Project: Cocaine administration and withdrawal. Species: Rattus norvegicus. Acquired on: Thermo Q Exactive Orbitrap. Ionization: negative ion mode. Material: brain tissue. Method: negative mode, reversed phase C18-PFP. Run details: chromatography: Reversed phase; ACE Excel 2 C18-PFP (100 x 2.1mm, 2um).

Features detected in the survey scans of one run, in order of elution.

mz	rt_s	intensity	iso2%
253.1	47	7.9e5	5
427.1	47	9.1e4	6
507.0	47	7.1e4	-
503.1	48	1.6e6	5
677.1	48	2.1e5	6
549.0	48	6.9e4	7
341.0	48	6.8e4	-
256.2	48	4.3e4	-
389.1	49	1.7e5	2
197.0	50	4.3e4	-
222.1	51	5.0e4	8
116.0	51	2.4e5	1
179.0	51	1.3e5	-
665.1	52	8.9e5	8
304.0	52	1.3e5	8
151.0	52	1.4e5	-
382.2	52	7.0e4	-
817.0	52	6.5e4	8
235.1	52	5.7e4	-
415.2	54	1.2e5	4
862.1	56	7.1e4	14
196.1	56	1.4e5	2
283.1	57	1.0e5	3
201.1	57	5.4e4	-
305.0	58	4.8e4	3
181.0	60	1.6e5	-
363.0	60	5.2e4	-
192.0	60	1.4e5	-
827.1	62	1.1e6	10
979.1	62	1.5e5	21
357.1	62	8.1e4	-
349.2	62	4.0e4	10
151.0	62	6.5e5	5
405.1	62	4.8e4	10
978.4	62	4.5e4	-
302.9	62	3.9e4	-
148.1	63	4.6e4	-
122.0	65	7.1e4	-
183.0	65	4.9e4	-
299.1	67	4.3e4	-
989.2	71	9.6e5	13
135.0	71	5.3e4	-
168.0	72	6.9e4	-
180.0	72	4.1e4	4
223.0	75	2.1e5	2
242.1	76	6.9e4	-
236.1	80	1.1e5	2
130.0	80	2.7e5	1
385.2	80	5.3e4	5
737.9	80	4.5e4	-
737.3	81	6.7e4	6
344.1	81	4.7e4	5
818.4	81	3.0e5	-
278.1	81	1.8e5	5
557.1	81	9.9e4	8
899.4	82	2.4e5	7
318.0	82	1.4e5	8
980.5	82	2.9e5	4
521.9	83	1.0e5	-
438.0	83	7.3e4	15
194.1	83	4.5e4	-
243.0	83	1.5e6	2
289.0	83	5.1e4	8
133.1	84	7.6e5	-
487.0	84	6.1e5	4
111.0	84	3.8e5	-
377.0	84	7.3e4	-
130.1	84	5.6e5	-
393.1	84	8.4e4	16
374.0	84	5.2e4	-
486.4	84	4.2e4	-
281.1	84	4.0e4	-
462.0	85	7.1e4	7
218.1	86	1.4e6	2
437.0	86	3.4e5	4
204.0	86	4.7e4	-
232.0	86	4.6e4	6
501.2	87	4.8e4	8
384.2	87	7.9e4	-
247.1	88	1.3e5	7
236.1	88	4.1e4	9
243.1	88	3.9e4	-
443.2	89	2.1e5	6
283.1	89	1.8e5	7
314.1	89	5.9e4	-
405.1	91	2.8e5	4
673.1	92	1.6e5	3
267.1	92	3.5e6	2
535.0	92	6.5e5	5
802.9	92	3.9e5	-
275.2	92	3.2e5	3
802.2	92	7.7e4	-
542.9	92	6.6e4	-
551.0	92	4.6e4	-
135.0	92	4.3e4	-
208.1	93	6.0e4	7
429.1	94	9.4e4	-
380.2	94	2.1e5	4
761.1	94	5.1e4	13
259.2	95	3.9e4	-
